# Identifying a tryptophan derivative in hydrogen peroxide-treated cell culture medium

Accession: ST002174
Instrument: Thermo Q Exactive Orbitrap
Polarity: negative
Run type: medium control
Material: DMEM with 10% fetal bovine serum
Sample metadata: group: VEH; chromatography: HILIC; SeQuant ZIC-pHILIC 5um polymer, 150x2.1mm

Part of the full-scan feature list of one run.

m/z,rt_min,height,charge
767.4162,24.64,2.2e5,-
156.9541,24.64,2.1e5,-
527.3439,24.64,2.1e5,2
162.9591,24.68,8.5e7,-
347.8858,24.68,2.7e7,1
144.9744,24.68,1.8e7,1
268.9243,24.68,1.5e7,1
824.7279,24.68,3.7e6,1
389.8774,24.68,3.6e6,1
314.9000,24.68,3.4e6,1
718.7629,24.68,2.4e6,1
368.3839,24.68,1.8e6,2
665.7806,24.68,1.7e6,1
202.9520,24.68,1.7e6,-
401.3698,24.68,1.6e6,1
100.0005,24.68,1.5e6,-
473.8599,24.68,1.3e6,-
568.8337,24.68,1.2e6,-
526.8422,24.68,1.1e6,1
205.9653,24.68,1.1e6,-
295.4052,24.68,1.1e6,-
557.8423,24.68,6.5e5,-
420.8649,24.68,5.6e5,-
621.8162,24.68,5.5e5,-
271.9377,24.68,4.8e5,-
599.8342,24.68,4.8e5,-
652.8166,24.68,3.8e5,-
694.8075,24.68,3.8e5,-
101.9878,24.68,3.5e5,-
188.9857,24.68,3.2e5,-
674.7985,24.68,3.1e5,-
560.3169,24.68,2.7e5,2
666.2822,24.68,2.7e5,2
454.3521,24.68,2.6e5,2
379.3879,24.68,2.6e5,-
335.0064,24.68,2.5e5,-
747.7903,24.68,2.5e5,-
760.7537,24.68,2.4e5,-
166.9955,24.68,2.1e5,-
188.9386,24.71,3.7e7,1
100.9845,24.71,3.7e7,1
272.9217,24.71,7.2e6,-
453.8506,24.71,1.7e6,1
685.7763,24.71,1.3e6,1
579.8117,24.71,1.2e6,1
145.9826,24.71,1.1e6,-
162.9972,24.71,8.0e5,-
451.8778,24.71,7.4e5,-
504.8602,24.71,6.8e5,-
162.9223,24.71,6.1e5,-
228.9949,24.71,5.9e5,-
495.8421,24.71,4.7e5,-
908.7106,24.71,4.4e5,-
134.9721,24.71,4.3e5,-
228.8702,24.71,4.2e5,-
303.6224,24.71,4.2e5,-
161.9752,24.71,3.7e5,-
844.7221,24.71,3.5e5,-
294.9963,24.71,3.4e5,-
442.8659,24.71,3.4e5,-
246.9422,24.71,3.3e5,-
432.3700,24.71,3.1e5,2
315.4017,24.71,3.1e5,-
401.0150,24.71,3.1e5,-
535.8608,24.71,2.7e5,-
736.7992,24.71,2.6e5,-
686.2785,24.71,2.5e5,2
672.8263,24.71,2.4e5,-
335.3979,24.71,2.4e5,-
754.0850,24.71,2.2e5,-
897.7053,24.71,2.2e5,-
122.9665,24.75,2.1e7,-
166.9564,24.75,2.0e7,-
184.9672,24.75,1.1e7,-
140.9771,24.75,4.8e6,-
356.9042,24.75,3.6e6,1
96.9872,24.75,2.3e6,-
367.8949,24.75,1.3e6,-
325.9040,24.75,1.1e6,-
250.9395,24.75,1.1e6,-
409.8865,24.75,8.7e5,-
124.0005,24.75,7.3e5,-
441.8641,24.75,6.0e5,-
296.9078,24.75,5.3e5,-
334.9217,24.75,4.9e5,-
601.8074,24.75,4.3e5,-
652.7909,24.75,4.1e5,-
344.8774,24.75,3.3e5,-
683.8167,24.75,3.0e5,-
508.8373,24.75,2.8e5,-
588.8429,24.75,2.6e5,-
379.8889,24.75,2.4e5,-
256.9266,24.75,2.4e5,-
633.2959,24.75,2.3e5,2
421.3792,24.75,2.3e5,-
619.8434,24.75,2.1e5,-
758.7554,24.75,2.1e5,-
163.9625,24.78,9.1e5,-
294.8139,24.78,2.4e5,-
100.9665,24.84,3.6e5,-
168.9608,24.84,2.8e5,-
188.8926,24.84,2.6e5,-
303.6223,24.91,2.2e5,-
200.9568,24.97,2.2e5,-
101.0027,24.99,2.5e5,-
156.9422,25.10,3.7e5,-
146.9650,25.30,2.2e5,-
172.9572,25.33,3.1e5,-
204.9127,25.42,3.7e5,1
182.9306,25.59,7.3e5,-
106.0399,25.59,2.9e5,-
138.9405,25.61,6.4e5,-
123.9010,25.63,2.8e5,-
220.8867,25.68,1.6e6,1
276.8536,25.68,4.3e5,1
320.8435,25.68,2.5e5,-
72.9686,25.71,2.1e6,-
374.7735,25.71,3.2e5,1
177.9306,25.71,2.7e5,-
116.9584,25.73,1.6e7,1
160.9484,25.73,8.3e6,1
236.8608,25.73,6.8e6,1
139.9745,25.73,5.1e6,1
198.9046,25.73,4.7e6,1
95.9845,25.73,3.9e6,1
154.9145,25.73,1.9e6,1
298.8615,25.73,6.8e5,-
216.9154,25.73,2.9e5,-
336.8176,25.75,1.2e6,1
292.8276,25.75,7.8e5,1
260.9055,25.75,6.3e5,1
436.7740,25.75,3.4e5,1
172.9162,25.77,3.2e5,-
398.8181,25.77,2.8e5,1
74.9927,29.35,2.4e5,-
